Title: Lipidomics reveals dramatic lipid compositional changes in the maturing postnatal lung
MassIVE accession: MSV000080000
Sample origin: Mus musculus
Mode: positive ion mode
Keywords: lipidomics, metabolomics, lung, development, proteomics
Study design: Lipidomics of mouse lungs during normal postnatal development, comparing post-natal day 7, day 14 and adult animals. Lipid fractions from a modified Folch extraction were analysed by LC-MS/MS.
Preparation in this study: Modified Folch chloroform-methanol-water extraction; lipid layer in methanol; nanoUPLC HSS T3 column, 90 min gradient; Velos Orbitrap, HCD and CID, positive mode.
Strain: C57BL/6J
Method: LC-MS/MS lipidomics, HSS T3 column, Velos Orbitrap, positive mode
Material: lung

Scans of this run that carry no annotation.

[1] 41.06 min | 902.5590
strong (>30%): 287.054 815.499 816.548 817.537 842.523 884.689
medium (5-30%): 184.148 516.567 575.456 603.525 623.638 647.277 661.660 690.387 708.566 740.314 761.592 799.347 806.504 808.806 812.636 814.415 820.572 839.303 840.203 844.699 858.333 885.570

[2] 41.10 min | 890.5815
strong (>30%): 487.339 509.299 511.226 609.592 631.644 673.555 705.631 728.708 749.666 803.651 830.585 831.546 832.530 872.507
medium (5-30%): 184.010 283.035 505.188 585.682 587.283 608.472 628.573 732.547 748.456 769.466 792.421 796.561 817.568 818.558

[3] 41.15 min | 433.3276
strong (>30%): 85.098 127.073 141.116 275.051 289.126
medium (5-30%): 99.086 148.957 293.109 307.139 388.398
weak (<5%): 320.863 322.936

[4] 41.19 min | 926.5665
strong (>30%): 286.988
medium (5-30%): 184.071 437.196 841.492
weak (<5%): 161.063 219.915 590.738 595.540 642.566 680.857 881.599

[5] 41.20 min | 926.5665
strong (>30%): 286.861 841.462 866.488
medium (5-30%): 458.000 516.271 523.208 550.020 580.407 623.337 624.716 653.628 666.623 740.379 764.980 765.596 786.543 799.954 828.615 842.322 852.499 863.554 867.361 868.629 872.847 894.788 908.578 909.538 918.385

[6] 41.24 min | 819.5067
strong (>30%): 433.228
medium (5-30%): 415.200 459.238 481.217 507.283 801.565
weak (<5%): 337.369 339.317 340.303 434.172 624.532

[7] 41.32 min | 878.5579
strong (>30%): 693.571 791.564 820.561 860.603
medium (5-30%): 183.990 286.999 325.234 360.040 549.574 573.560 577.556 599.543 605.426 617.563 618.722 623.536 624.562 665.629 675.662 684.587 732.621 750.023 762.528 780.515 792.507 818.419 842.681 861.574

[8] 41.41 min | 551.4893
strong (>30%): 212.235 237.214 238.215 239.208 240.196 265.270 266.306 267.247 533.398
medium (5-30%): 121.133 123.127 124.153 135.014 137.073 149.143 151.121 211.224 219.171 220.169 222.276 241.190 248.219 293.265 294.257 295.238 322.316 476.557 477.552

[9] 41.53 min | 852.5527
strong (>30%): 184.106 667.487 765.529 834.627
medium (5-30%): 416.330 458.392 496.419 533.118 549.582 551.493 592.492 596.241 711.651 748.491 766.536 778.380 781.521 792.703 793.554 794.628 816.414 817.515 822.640 835.534
weak (<5%): 589.557 635.433 680.585 820.800

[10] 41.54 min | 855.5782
strong (>30%): 595.596 670.596 837.579
medium (5-30%): 184.089 283.207 339.373 374.234 387.260 469.216 495.312 517.532 550.469 567.629 578.451 597.782 617.342 628.202 637.694 638.567 698.477 767.350 768.515 781.548 792.676 797.671 799.439 823.607 838.535

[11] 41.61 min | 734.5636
strong (>30%): 183.998 549.419
medium (5-30%): 593.428
weak (<5%): 575.483

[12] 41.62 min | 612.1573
strong (>30%): 313.247 314.246 355.066 357.062 594.924
medium (5-30%): 269.096 281.132 282.125 283.043 297.136 299.129 325.259 327.327 356.122 371.215 579.305 593.511 595.711
weak (<5%): 221.127 373.093 505.105 549.601 576.919

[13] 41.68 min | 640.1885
strong (>30%): 280.948 297.013 355.072 595.136
medium (5-30%): 183.997 185.072 283.142 298.985 310.147 313.194 325.729 341.314 371.201 373.102 450.457 455.247 467.667 481.495 542.787 559.742 577.493 580.464 582.437 593.970 604.370 621.735 622.520 623.533

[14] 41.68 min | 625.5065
strong (>30%): 313.217 314.233 315.242 368.252 625.513
medium (5-30%): 143.002 157.047 159.102 169.077 171.135 173.060 183.029 185.105 197.077 199.073 201.204 211.167 213.105 223.083 239.162 240.120 293.150 294.135 339.247 345.212 369.238 569.294 607.502

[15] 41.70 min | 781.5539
strong (>30%): 184.056 640.559 763.525
medium (5-30%): 185.022 314.173 363.146 471.214 538.396 545.370 549.744 550.609 564.619 596.579 610.486 622.528 623.540 624.587 639.542 650.024 651.367 700.467 705.687 707.461 720.764 722.260 723.553 746.491 764.547

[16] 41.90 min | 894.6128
strong (>30%): 100.111
medium (5-30%): 184.072 623.498

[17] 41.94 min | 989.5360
strong (>30%): 623.547 971.463
medium (5-30%): 348.860 385.372 470.663 559.777 585.473 600.455 651.549 707.432 729.545 776.237 844.674 874.399 904.669 913.437 915.590 945.643 954.669 955.965 959.681 972.491
weak (<5%): 367.110 406.193 577.324 592.330 693.308 926.520

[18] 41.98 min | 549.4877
strong (>30%): 237.184 239.163
medium (5-30%): 121.065 123.085 135.056 137.044 149.044 151.052 211.142 219.139 221.205 265.181 293.186 313.256 475.442
weak (<5%): 125.122 163.115

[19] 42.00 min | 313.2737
strong (>30%): 81.081 83.107 109.065 123.095 239.194 257.202
medium (5-30%): 111.150 125.061 137.088 151.124 165.191 205.118 221.208 253.212 271.231 277.298 295.155 296.117
weak (<5%): 139.049 149.095 267.204

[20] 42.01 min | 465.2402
strong (>30%): 311.182 420.285 447.375
medium (5-30%): 155.059 293.161 357.197 369.133 419.210 429.443 448.295
weak (<5%): 175.184 227.221 283.229 312.213 437.467

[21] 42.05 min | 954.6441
strong (>30%): 623.508 649.640 936.722
medium (5-30%): 270.982 331.119 332.055 625.868 795.383 826.780 895.760 935.965 938.628
weak (<5%): 651.356 670.387 698.574 909.588 918.403

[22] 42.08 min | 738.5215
strong (>30%): 184.166 456.371 602.616 720.529
medium (5-30%): 193.058 211.056 211.938 220.039 227.189 266.286 279.006 313.361 322.104 346.331 350.287 351.274 377.226 439.456 553.597 566.377 569.443 579.643 597.572 626.436 639.703 660.203 702.368 721.311

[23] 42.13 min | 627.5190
strong (>30%): 159.033 239.180 313.258 314.226 315.341 339.273 340.262 341.274 370.269 371.346
medium (5-30%): 129.032 131.017 143.136 145.051 157.139 160.009 161.118 171.115 173.190 185.083 199.113 200.109 201.186 202.103 213.113 240.231 369.361 609.530

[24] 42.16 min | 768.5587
strong (>30%): 550.538 551.496
medium (5-30%): 549.510

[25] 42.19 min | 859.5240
strong (>30%): 600.534 675.549
medium (5-30%): 313.290 599.605
weak (<5%): 269.313 601.229

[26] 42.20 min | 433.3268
strong (>30%): 127.030 141.010 275.081 289.069
medium (5-30%): 85.081 149.006 293.098 307.172 320.841
weak (<5%): 322.914

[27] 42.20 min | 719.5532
strong (>30%): 184.072
medium (5-30%): 185.075 186.076

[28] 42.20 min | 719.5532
strong (>30%): 183.999
medium (5-30%): 185.003 186.001 701.565

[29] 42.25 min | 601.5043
strong (>30%): 313.219 314.252 315.245
medium (5-30%): 270.271
weak (<5%): 271.249

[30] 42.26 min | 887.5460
strong (>30%): 626.551 627.537
medium (5-30%): 370.211 624.483 625.607 702.550 869.553
weak (<5%): 369.306 623.541

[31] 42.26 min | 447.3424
strong (>30%): 149.022 429.389
medium (5-30%): 98.984 136.999 155.009 164.105

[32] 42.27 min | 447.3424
strong (>30%): 141.079 289.045 307.143 429.328
medium (5-30%): 85.088 99.139 148.934 166.952 311.182 431.037
weak (<5%): 83.047

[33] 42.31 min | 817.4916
strong (>30%): 184.072 195.001 645.481
medium (5-30%): 623.499

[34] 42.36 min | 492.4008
strong (>30%): 124.999 149.022 184.072
medium (5-30%): 154.073 205.840 255.231 369.099 424.142 425.492 490.274

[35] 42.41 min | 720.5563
strong (>30%): 184.072 185.075
medium (5-30%): 186.076 187.079
weak (<5%): 623.465

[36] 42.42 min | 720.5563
strong (>30%): 184.000 185.044 186.113 703.591
medium (5-30%): 187.080 468.360 469.357 497.373 549.575 658.148
weak (<5%): 439.475

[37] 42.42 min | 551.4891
strong (>30%): 551.489
medium (5-30%): 123.031 135.009 219.140 220.173 221.194 237.157 238.136 239.243 240.140 313.192 314.264 533.389
weak (<5%): 121.100 124.129 136.037 137.117 137.995 139.032 149.048 151.093 164.149 241.164 295.204 315.336 477.415 495.330 534.303

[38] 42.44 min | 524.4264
strong (>30%): 104.106 184.072
medium (5-30%): 506.358
weak (<5%): 229.178 335.255

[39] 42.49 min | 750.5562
strong (>30%): 183.987 478.287 496.324
medium (5-30%): 732.517

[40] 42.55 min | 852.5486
strong (>30%): 183.989 623.547 794.485 834.679
medium (5-30%): 496.330 599.592 624.531 653.696 667.705 680.620 765.643 807.634 820.614 835.658
weak (<5%): 386.223 666.602 698.445

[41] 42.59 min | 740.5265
strong (>30%): 184.072 557.470 681.462
medium (5-30%): 523.469 556.467 680.453 740.533

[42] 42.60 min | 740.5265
strong (>30%): 681.510
medium (5-30%): 184.017 523.539 599.601 680.562
weak (<5%): 682.488

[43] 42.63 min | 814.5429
strong (>30%): 184.003 599.454 629.628 796.668
medium (5-30%): 184.942 493.343 519.391 625.535 673.646 756.568 778.786 780.713 797.648
weak (<5%): 543.402

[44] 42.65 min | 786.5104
strong (>30%): 601.490
medium (5-30%): 183.978 599.539 600.559

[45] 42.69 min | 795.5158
strong (>30%): 623.499
medium (5-30%): 311.159 313.149 367.205 641.493
weak (<5%): 293.120 433.186

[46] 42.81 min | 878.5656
strong (>30%): 184.014 791.451 792.465 820.511 860.652 861.677
medium (5-30%): 550.501 551.482 568.572 577.560 579.622 583.710 596.237 605.730 618.718 619.541 646.290 677.490 702.369 709.692 730.940 737.560 771.671 779.651 818.657 833.910 834.556 842.805

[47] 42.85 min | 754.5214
strong (>30%): 183.988
medium (5-30%): 184.995 186.066 537.511 613.584 736.384

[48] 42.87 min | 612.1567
strong (>30%): 223.062 225.041 281.049 285.007 299.059 355.067

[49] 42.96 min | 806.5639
strong (>30%): 184.017 621.491 719.442 788.647
medium (5-30%): 207.930 480.402 566.391 599.515 622.526 649.514 665.599 708.507
weak (<5%): 185.024

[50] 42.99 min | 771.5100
strong (>30%): 184.072
medium (5-30%): 185.075 269.225 287.235 313.271 343.260
weak (<5%): 361.273

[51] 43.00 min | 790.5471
strong (>30%): 183.991 605.634
medium (5-30%): 575.626 649.550 772.492 773.471
weak (<5%): 573.549
